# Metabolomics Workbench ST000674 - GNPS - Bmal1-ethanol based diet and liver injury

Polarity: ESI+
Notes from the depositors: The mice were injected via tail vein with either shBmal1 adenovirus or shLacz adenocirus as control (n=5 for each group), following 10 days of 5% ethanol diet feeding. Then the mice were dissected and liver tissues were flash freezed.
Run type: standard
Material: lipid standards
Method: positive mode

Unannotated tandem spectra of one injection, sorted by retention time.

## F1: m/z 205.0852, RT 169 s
169.9687 100
84.9947 71
145.0557 54
118.0856 42
188.0945 35
170.9674 33
127.9561 29
205.0829 27
186.9951 26
103.0118 26
78.9535 17
127.9622 14
160.9539 8
128.9603 7
105.0351 7

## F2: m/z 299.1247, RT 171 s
187.0027 100
130.9375 62
96.9503 40
243.0648 28
299.1228 28
280.9103 27

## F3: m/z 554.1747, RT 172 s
371.1024 100
355.0697 80
223.0638 27
554.1776 27
281.0517 23
267.0005 23
207.0324 13
537.1513 8
297.0812 5
519.1431 4
341.0201 4
445.1204 3
73.0472 2
429.0923 2
503.1070 2
265.0193 2
415.0275 1

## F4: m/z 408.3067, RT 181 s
149.0234 100
250.1781 69
408.3044 56
391.2743 28
391.2898 22
266.1723 21
221.1749 15
362.3107 11
71.0905 9
249.1755 7
81.0199 7
248.1628 6
167.0412 6
164.1019 6
303.9706 4
279.1624 4
57.0725 4
196.0243 2
167.0249 2

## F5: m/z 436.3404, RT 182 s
436.3381 100
149.0263 45
391.2869 38
271.9751 16
353.2047 8
121.0351 7
167.0350 5
353.1743 4
169.9066 3

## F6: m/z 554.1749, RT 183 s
371.1010 100
355.0686 62
281.0528 27
223.0633 24
266.9979 20
207.0312 12
519.1375 9
429.0854 7
297.0853 5
537.1432 5
341.0128 3
509.9149 2
537.1696 2
537.1187 2
494.0643 2
73.0539 2
341.0287 1
191.0089 1

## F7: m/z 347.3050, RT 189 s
329.3020 100
253.9978 36
329.9995 33
347.3053 29
98.9861 28
57.0719 13
287.1472 11
174.9877 11
222.0704 10
181.0513 9
255.2658 9
255.2556 8
250.9958 8
330.0152 7
176.9889 6
59.0602 5
226.9690 4
84.0848 1

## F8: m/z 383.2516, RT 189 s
383.2498 100
309.2104 70
323.2247 20
322.9951 17
325.2868 10
256.9995 5
339.0119 4
157.1028 3
81.0762 2
301.1475 2
59.0643 2
339.0009 1

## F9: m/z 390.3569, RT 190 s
390.3560 100
355.2903 9
373.1955 3
373.2895 2
316.2185 2
123.0809 2
88.1124 1

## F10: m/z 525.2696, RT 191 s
465.2511 100
525.2647 30
391.2142 28
213.0079 8
367.2939 6
181.0484 4
405.2330 3
490.0399 2
375.2159 2
257.0379 1
465.2931 1

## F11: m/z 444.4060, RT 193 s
310.2104 100
309.2082 39
100.1131 32
384.2486 21
427.3080 9
366.2344 8
399.2591 7
324.2301 5
399.2444 3
299.1715 3
132.1429 2
199.0703 2
256.1289 2
121.0622 2
328.2296 2
383.2504 1

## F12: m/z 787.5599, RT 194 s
443.2648 100
787.5561 60
727.5424 36
309.2114 22
383.2480 9
653.4980 7
635.5031 7
443.2155 2
367.2829 2
635.4665 2
401.2509 2
365.2396 1
